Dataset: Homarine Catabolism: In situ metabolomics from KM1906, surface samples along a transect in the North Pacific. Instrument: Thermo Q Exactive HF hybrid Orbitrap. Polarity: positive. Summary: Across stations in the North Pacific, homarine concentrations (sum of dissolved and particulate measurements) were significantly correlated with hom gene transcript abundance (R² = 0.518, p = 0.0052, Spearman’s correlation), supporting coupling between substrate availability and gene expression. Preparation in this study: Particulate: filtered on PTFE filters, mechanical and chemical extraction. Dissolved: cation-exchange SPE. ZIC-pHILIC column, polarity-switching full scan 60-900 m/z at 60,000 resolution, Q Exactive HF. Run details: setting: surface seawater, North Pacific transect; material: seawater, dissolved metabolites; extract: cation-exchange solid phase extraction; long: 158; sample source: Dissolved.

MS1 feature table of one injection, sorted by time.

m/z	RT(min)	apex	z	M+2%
298.902	18.61	1.7e4	-	-
93.045	18.61	1.7e4	-	-
101.079	18.61	1.6e4	-	-
457.880	18.64	2.6e4	-	-
150.091	18.64	1.5e4	-	-
346.982	18.66	1.6e4	-	-
122.060	18.67	2.1e4	-	-
195.138	18.67	1.6e4	-	-
210.930	18.67	1.4e4	-	-
213.160	18.69	2.4e4	-	-
175.119	18.70	2.3e4	-	-
383.877	18.70	1.6e4	-	-
473.898	18.72	2.2e4	-	-
356.280	18.72	1.7e4	-	-
164.971	18.72	1.7e4	-	-
143.011	18.72	1.4e4	-	-
214.905	18.73	1.9e4	-	-
212.165	18.73	1.8e4	-	-
123.081	18.73	1.6e4	-	-
166.065	18.73	1.6e4	-	-
104.107	18.73	1.6e4	-	-
130.061	18.75	2.3e4	-	-
214.984	18.75	1.8e4	-	-
89.060	18.75	1.6e4	-	-
136.062	18.76	2.6e4	-	-
193.002	18.76	2.4e4	-	-
153.128	18.78	1.5e4	-	-
234.116	18.78	1.5e4	-	-
211.062	18.78	1.4e4	-	-
357.973	18.80	1.6e4	-	-
172.116	18.80	1.5e4	-	-
250.892	18.81	1.6e4	-	-
480.859	18.81	1.6e4	-	-
362.848	18.81	1.5e4	-	-
77.039	18.83	4.7e4	-	-
73.077	18.83	1.6e4	-	-
85.077	18.84	3.9e4	-	-
234.134	18.84	2.0e4	-	-
103.087	18.84	1.9e4	-	-
136.076	18.84	1.9e4	-	-
421.873	18.84	1.7e4	-	-
522.873	18.84	1.6e4	-	-
170.118	18.86	1.5e4	-	-
127.087	18.87	2.0e4	-	-
191.164	18.89	2.9e4	-	-
109.065	18.89	2.0e4	-	-
157.122	18.89	1.7e4	-	-
73.065	18.89	1.6e4	-	-
380.858	18.89	1.6e4	-	-
121.101	18.89	1.4e4	-	-
60.058	18.92	1.6e4	-	-
353.906	18.94	1.5e4	-	-
215.164	18.95	1.8e4	-	-
384.403	18.95	1.6e4	-	-
115.051	18.97	2.1e4	-	-
212.212	18.98	1.6e4	-	-
218.895	18.98	1.5e4	-	-
72.045	18.98	1.5e4	-	-
404.859	19.03	1.8e4	-	-
185.154	19.03	1.6e4	-	-
250.892	19.05	1.4e4	-	-
198.950	19.06	1.7e4	-	-
111.039	19.06	1.6e4	-	-
121.029	19.08	1.4e4	-	-
124.041	19.11	2.0e4	-	-
176.962	19.11	1.7e4	-	-
100.051	19.12	1.8e4	-	-
143.011	19.12	1.5e4	-	-
128.093	19.14	1.6e4	-	-
477.869	19.14	1.5e4	-	-
180.940	19.17	1.6e4	-	-
60.058	19.17	1.5e4	-	-
61.049	19.20	1.5e4	-	-
195.088	19.23	1.6e4	-	-
72.045	19.23	1.5e4	-	-
166.065	19.25	2.0e4	-	-
438.843	19.25	1.7e4	-	-
266.915	19.25	1.7e4	-	-
100.025	19.25	1.5e4	-	-
148.112	19.26	1.9e4	-	-
179.064	19.26	1.4e4	-	-
152.128	19.28	2.5e4	-	-
322.867	19.28	1.8e4	-	-
159.022	19.28	1.8e4	-	-
84.045	19.28	1.7e4	-	-
240.142	19.28	1.7e4	-	-
153.128	19.28	1.6e4	-	-
375.887	19.28	1.4e4	-	-
328.834	19.28	1.4e4	-	-
86.097	19.28	1.4e4	-	-
125.082	19.29	1.9e4	-	-
202.144	19.29	1.8e4	-	-
73.077	19.29	1.6e4	-	-
317.943	19.31	1.4e4	-	-
195.122	19.33	1.8e4	-	-
274.937	19.34	1.6e4	-	-
81.071	19.34	1.5e4	-	-
227.265	19.36	1.9e4	-	-
123.081	19.36	1.7e4	-	-
144.081	19.36	1.7e4	-	-
211.062	19.37	1.7e4	-	-
107.061	19.37	1.7e4	-	-
340.882	19.39	1.7e4	-	-
227.201	19.39	1.5e4	-	-
176.962	19.40	2.0e4	-	-
101.035	19.40	2.0e4	-	-
239.932	19.40	1.6e4	-	-
198.185	19.42	2.2e4	-	-
207.018	19.42	2.2e4	-	-
440.906	19.42	2.0e4	-	-
234.116	19.42	1.6e4	-	-
146.926	19.42	1.5e4	-	-
140.107	19.42	1.5e4	-	-
167.154	19.43	2.0e4	-	-
316.188	19.43	1.5e4	-	-
102.067	19.45	2.3e4	-	-
356.280	19.47	1.7e4	-	-
212.212	19.47	1.5e4	-	-
334.090	19.48	2.1e4	-	-
186.185	19.48	2.0e4	-	-
117.103	19.48	2.0e4	-	-
261.121	19.48	1.8e4	-	-
121.101	19.48	1.7e4	-	-
186.149	19.48	1.6e4	-	-
303.903	19.48	1.5e4	-	-
424.264	19.50	1.8e4	-	-
379.901	19.50	1.5e4	-	-
278.995	19.50	1.5e4	-	-
230.140	19.51	1.7e4	-	-
97.065	19.53	2.8e4	-	-
124.041	19.53	2.4e4	-	-
412.889	19.53	1.4e4	-	-
478.866	19.54	4.8e4	-	-
536.863	19.54	1.6e4	-	-
77.039	19.56	5.9e4	-	-
421.873	19.56	1.7e4	-	-
298.902	19.56	1.6e4	-	-
182.027	19.56	1.4e4	-	-
177.055	19.57	6.0e4	-	-
214.255	19.57	1.6e4	-	-
380.899	19.59	1.9e4	-	-
420.332	19.59	1.8e4	-	-
111.117	19.59	1.6e4	-	-
318.939	19.61	5.4e4	-	-
506.852	19.61	2.0e4	-	-
236.898	19.62	1.9e4	-	-
232.114	19.62	1.8e4	-	-
180.940	19.62	1.5e4	-	-
233.122	19.64	1.5e4	-	-
480.858	19.65	1.8e4	-	-
212.165	19.65	1.6e4	-	-
170.118	19.65	1.5e4	-	-
440.906	19.67	1.7e4	-	-
169.086	19.67	1.6e4	-	-
111.039	19.67	1.6e4	-	-
195.088	19.67	1.5e4	-	-
130.933	19.67	1.4e4	-	-
338.870	19.68	2.2e4	-	-
234.134	19.68	1.9e4	-	-
166.050	19.68	1.5e4	-	-
151.097	19.70	1.9e4	-	-
164.971	19.70	1.7e4	-	-
149.117	19.70	1.7e4	-	-
143.011	19.70	1.5e4	-	-
266.915	19.71	1.6e4	-	-
72.045	19.71	1.4e4	-	-
109.065	19.75	1.6e4	-	-
229.199	19.75	1.5e4	-	-
209.154	19.76	1.8e4	-	-
210.930	19.78	1.6e4	-	-
178.123	19.78	1.5e4	-	-
340.882	19.79	1.9e4	-	-
170.154	19.81	1.7e4	-	-
84.064	19.82	5.8e4	-	-
124.041	19.82	1.9e4	-	-
318.900	19.82	1.8e4	-	-
107.061	19.84	2.0e4	-	-
552.871	19.84	1.8e4	-	-
111.117	19.85	1.8e4	-	-
242.914	19.85	1.5e4	-	-
96.056	19.87	4.3e4	-	-
148.112	19.87	1.8e4	-	-
123.081	19.87	1.6e4	-	-
108.045	19.87	1.6e4	-	-
313.984	19.89	2.8e4	-	-
97.051	19.89	2.1e4	-	-
124.040	19.89	1.7e4	-	-
416.374	19.89	1.5e4	-	-
82.014	19.89	1.5e4	-	-
86.097	19.90	2.2e4	-	-
70.041	19.90	2.0e4	-	-
232.114	19.90	2.0e4	-	-
381.880	19.90	1.7e4	-	-
106.066	19.90	1.5e4	-	-
153.127	19.92	1.6e4	-	-
73.077	19.95	1.6e4	-	-
280.162	19.96	1.5e4	-	-
318.900	19.98	2.1e4	-	-
230.175	19.99	1.8e4	-	-
91.030	19.99	1.7e4	-	-
